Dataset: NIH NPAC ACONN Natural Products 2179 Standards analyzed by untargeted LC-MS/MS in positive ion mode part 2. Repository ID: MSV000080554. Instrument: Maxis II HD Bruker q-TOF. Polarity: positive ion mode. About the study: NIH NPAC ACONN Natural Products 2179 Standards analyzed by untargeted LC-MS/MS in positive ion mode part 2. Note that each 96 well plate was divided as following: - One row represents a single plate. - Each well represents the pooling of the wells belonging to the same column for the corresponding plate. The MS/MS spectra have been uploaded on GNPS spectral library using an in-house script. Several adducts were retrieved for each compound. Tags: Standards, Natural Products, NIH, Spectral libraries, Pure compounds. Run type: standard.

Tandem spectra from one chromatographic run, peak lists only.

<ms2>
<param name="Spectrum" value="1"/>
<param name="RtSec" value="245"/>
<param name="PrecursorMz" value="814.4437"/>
<masses>163.039 164.043 165.054 191.179 353.210 354.214 371.222 372.225</masses>
<heights>569 39 22 45 66 25 999 208</heights>
</ms2>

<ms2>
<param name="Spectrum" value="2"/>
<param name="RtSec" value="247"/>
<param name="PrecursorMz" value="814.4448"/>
<masses>163.039 164.042 165.054 191.179 353.212 371.223 372.226 373.226</masses>
<heights>598 53 21 40 58 999 198 20</heights>
</ms2>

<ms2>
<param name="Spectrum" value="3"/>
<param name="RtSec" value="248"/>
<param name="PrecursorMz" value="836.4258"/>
<masses>163.039 191.180 393.145 393.208 394.207 411.218 466.229 776.423 777.420 836.438</masses>
<heights>92 19 17 205 44 26 44 35 28 999</heights>
</ms2>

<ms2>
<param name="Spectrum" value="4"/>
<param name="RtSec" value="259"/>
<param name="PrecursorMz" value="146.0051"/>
<masses>78.990 86.990 95.009 104.015 108.015 115.154 117.918 140.946</masses>
<heights>243 325 999 402 246 119 136 94</heights>
</ms2>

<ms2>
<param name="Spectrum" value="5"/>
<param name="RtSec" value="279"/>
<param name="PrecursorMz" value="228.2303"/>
<masses>83.076 84.081 112.114 118.965 138.968 177.955 189.208 210.224 214.957 228.233</masses>
<heights>85 271 45 131 50 76 140 218 43 999</heights>
</ms2>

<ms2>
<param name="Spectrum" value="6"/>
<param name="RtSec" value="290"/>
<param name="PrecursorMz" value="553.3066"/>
<masses>225.041 251.046 307.110 355.073 363.172 364.174 419.233 420.238 475.295 476.303</masses>
<heights>81 999 550 75 947 273 839 127 358 89</heights>
</ms2>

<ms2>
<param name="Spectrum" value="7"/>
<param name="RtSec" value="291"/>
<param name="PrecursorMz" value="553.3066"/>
<masses>147.115 175.017 225.044 251.046 252.050 307.110 363.171 364.174 419.235 475.298</masses>
<heights>67 70 94 999 77 793 901 233 819 415</heights>
</ms2>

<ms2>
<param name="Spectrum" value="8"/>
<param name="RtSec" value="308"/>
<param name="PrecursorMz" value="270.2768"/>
<masses>82.939 105.955 186.231 226.814 242.081 270.280</masses>
<heights>28 35 56 34 38 999</heights>
</ms2>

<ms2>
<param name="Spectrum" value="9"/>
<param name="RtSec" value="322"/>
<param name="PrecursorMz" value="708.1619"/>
<masses>153.128 162.997 223.061 225.054 356.072 359.066 365.136 373.109 449.070 708.170</masses>
<heights>17 14 14 29 19 19 16 18 17 999</heights>
</ms2>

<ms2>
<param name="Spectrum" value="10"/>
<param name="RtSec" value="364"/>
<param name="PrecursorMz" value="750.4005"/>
<masses>331.147 333.065 387.211 693.353 694.356 695.348 709.382 710.384 711.381 712.387</masses>
<heights>32 26 28 147 52 35 999 365 304 41</heights>
</ms2>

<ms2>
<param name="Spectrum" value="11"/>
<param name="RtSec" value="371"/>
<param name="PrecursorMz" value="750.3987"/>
<masses>331.149 487.182 693.355 694.354 695.348 709.281 709.383 710.387 711.384 712.381</masses>
<heights>83 37 126 64 37 30 999 323 294 52</heights>
</ms2>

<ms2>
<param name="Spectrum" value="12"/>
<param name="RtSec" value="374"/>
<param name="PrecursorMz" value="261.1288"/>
<masses>92.948 124.936 152.992 154.948 166.958 170.996 172.958 194.011 230.875 261.131</masses>
<heights>64 60 58 112 74 191 85 101 85 999</heights>
</ms2>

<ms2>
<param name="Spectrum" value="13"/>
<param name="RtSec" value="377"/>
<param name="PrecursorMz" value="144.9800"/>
<masses>80.937 98.952 108.945 121.966 131.962 141.050</masses>
<heights>39 138 95 999 147 61</heights>
</ms2>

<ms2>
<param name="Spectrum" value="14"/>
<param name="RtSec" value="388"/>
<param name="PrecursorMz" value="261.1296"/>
<masses>124.934 131.051 152.989 156.963 170.999 172.955 194.011 210.882 230.045 261.130</masses>
<heights>72 71 77 71 231 74 178 73 86 999</heights>
</ms2>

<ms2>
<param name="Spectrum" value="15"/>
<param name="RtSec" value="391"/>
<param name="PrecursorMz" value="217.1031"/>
<masses>80.946 94.900 98.964 110.059 148.932</masses>
<heights>467 999 304 392 291</heights>
</ms2>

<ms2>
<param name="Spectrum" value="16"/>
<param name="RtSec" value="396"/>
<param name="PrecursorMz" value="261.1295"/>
<masses>104.909 115.965 132.054 137.929 143.083 164.944 170.993 190.984 194.008 261.130</masses>
<heights>109 80 82 76 88 72 129 78 156 999</heights>
</ms2>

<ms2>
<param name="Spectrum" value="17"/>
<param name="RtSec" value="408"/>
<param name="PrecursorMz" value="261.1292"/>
<masses>152.985 153.986 156.968 157.935 170.963 170.999 192.963 194.013 224.991 261.130</masses>
<heights>73 78 68 45 54 102 53 78 47 999</heights>
</ms2>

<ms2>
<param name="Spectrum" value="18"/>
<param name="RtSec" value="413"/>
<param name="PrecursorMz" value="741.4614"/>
<masses>383.142 439.203 495.266 496.271 551.330 552.334 607.392 608.396 663.455 664.460</masses>
<heights>302 532 914 210 555 154 676 177 999 343</heights>
</ms2>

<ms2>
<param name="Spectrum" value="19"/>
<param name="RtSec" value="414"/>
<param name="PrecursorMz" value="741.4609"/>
<masses>327.072 383.139 439.200 495.262 496.266 551.325 607.386 608.387 663.449 664.453</masses>
<heights>209 440 659 999 261 518 667 187 990 347</heights>
</ms2>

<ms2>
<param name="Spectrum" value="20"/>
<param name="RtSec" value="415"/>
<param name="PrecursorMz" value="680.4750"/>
<masses>327.075 383.136 439.198 495.262 496.264 551.322 607.389 608.390 663.449 664.454</masses>
<heights>180 397 439 892 245 562 596 215 999 265</heights>
</ms2>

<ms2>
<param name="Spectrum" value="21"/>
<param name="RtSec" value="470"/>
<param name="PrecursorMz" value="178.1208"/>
<masses>79.022 88.001 91.053 97.006 119.048 133.960 134.954 152.969 153.951 178.121</masses>
<heights>112 96 999 159 215 246 160 69 62 178</heights>
</ms2>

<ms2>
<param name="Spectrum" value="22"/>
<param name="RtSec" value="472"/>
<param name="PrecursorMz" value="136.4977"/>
<masses>76.999 77.986 86.002 86.992 90.948 95.008 95.998 97.004 100.940 104.014</masses>
<heights>27 148 222 644 36 999 494 42 28 356</heights>
</ms2>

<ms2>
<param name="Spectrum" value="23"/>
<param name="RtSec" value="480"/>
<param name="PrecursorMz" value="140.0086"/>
<masses>78.997 80.991 88.992 97.007 99.004 104.955 117.011 122.982 124.963 127.952</masses>
<heights>350 161 112 999 470 151 187 138 624 111</heights>
</ms2>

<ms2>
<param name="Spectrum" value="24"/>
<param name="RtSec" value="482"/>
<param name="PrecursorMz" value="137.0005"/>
<masses>77.988 86.002 86.992 87.997 95.008 95.998 96.999 104.013 116.005 125.010</masses>
<heights>263 284 612 76 999 727 67 290 261 123</heights>
</ms2>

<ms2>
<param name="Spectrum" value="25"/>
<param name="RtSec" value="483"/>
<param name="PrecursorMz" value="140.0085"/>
<masses>78.995 80.987 88.994 95.985 97.007 99.003 117.018 119.014 124.964 129.842</masses>
<heights>380 199 101 80 955 999 111 132 262 83</heights>
</ms2>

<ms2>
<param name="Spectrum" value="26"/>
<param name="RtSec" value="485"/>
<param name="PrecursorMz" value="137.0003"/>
<masses>76.999 77.987 86.002 86.992 95.008 95.997 99.004 104.014 107.995 116.005</masses>
<heights>88 221 246 632 999 754 76 556 63 116</heights>
</ms2>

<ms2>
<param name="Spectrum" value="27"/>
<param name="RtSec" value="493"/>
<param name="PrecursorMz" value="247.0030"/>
<masses>90.905 125.002 143.012 143.983 159.007 168.917 168.990 171.902 186.928 187.001</masses>
<heights>151 174 394 356 999 167 323 218 315 695</heights>
</ms2>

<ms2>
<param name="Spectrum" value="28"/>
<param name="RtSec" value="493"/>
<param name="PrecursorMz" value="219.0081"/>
<masses>91.056 97.007 134.954 140.994 143.928 143.982 158.956 159.007 201.000 219.007</masses>
<heights>60 78 58 129 83 466 127 999 59 137</heights>
</ms2>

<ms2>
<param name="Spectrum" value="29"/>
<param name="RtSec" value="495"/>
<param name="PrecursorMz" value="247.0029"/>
<masses>124.999 140.998 143.011 143.982 159.007 168.917 168.991 171.905 186.928 187.002</masses>
<heights>173 147 384 371 999 186 211 283 316 604</heights>
</ms2>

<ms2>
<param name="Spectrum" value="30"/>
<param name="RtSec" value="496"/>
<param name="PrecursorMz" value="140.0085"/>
<masses>79.021 92.991 97.007 99.003 101.994 110.010 116.973 124.966 125.001 125.968</masses>
<heights>127 106 999 436 143 274 109 234 110 167</heights>
</ms2>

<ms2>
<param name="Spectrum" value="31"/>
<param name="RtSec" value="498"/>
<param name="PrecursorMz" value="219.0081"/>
<masses>78.997 134.957 140.995 143.983 157.010 158.956 159.006 168.955 201.000 219.009</masses>
<heights>61 106 205 359 47 135 999 46 50 91</heights>
</ms2>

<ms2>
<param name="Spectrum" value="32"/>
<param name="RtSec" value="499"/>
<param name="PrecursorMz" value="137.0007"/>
<masses>77.986 78.993 86.004 86.993 94.980 95.009 95.997 104.013 116.006 133.925</masses>
<heights>97 53 367 936 49 731 999 419 152 62</heights>
</ms2>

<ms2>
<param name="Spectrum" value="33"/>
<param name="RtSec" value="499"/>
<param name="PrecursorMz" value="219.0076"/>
<masses>97.007 122.987 125.971 134.952 140.997 143.981 158.955 159.007 168.952 219.010</masses>
<heights>69 64 47 52 82 366 103 999 71 234</heights>
</ms2>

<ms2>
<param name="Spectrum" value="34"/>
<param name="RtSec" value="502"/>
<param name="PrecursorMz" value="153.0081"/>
<masses>72.935 78.996 97.007 101.013 104.995 110.019 118.014 123.007 140.980 141.015</masses>
<heights>161 240 999 358 163 320 193 260 468 480</heights>
</ms2>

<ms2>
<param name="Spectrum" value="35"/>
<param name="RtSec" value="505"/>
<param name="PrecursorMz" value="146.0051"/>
<masses>72.937 86.993 90.947 95.010 95.999 100.942 106.908 128.916 134.919 136.915</masses>
<heights>568 418 681 939 240 343 277 239 999 499</heights>
</ms2>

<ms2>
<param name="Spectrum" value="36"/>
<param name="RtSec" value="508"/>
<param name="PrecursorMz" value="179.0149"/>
<masses>99.003 101.003 119.013 134.957 140.010 142.974 143.010 150.948 159.006 174.985</masses>
<heights>147 656 133 302 778 454 119 129 999 197</heights>
</ms2>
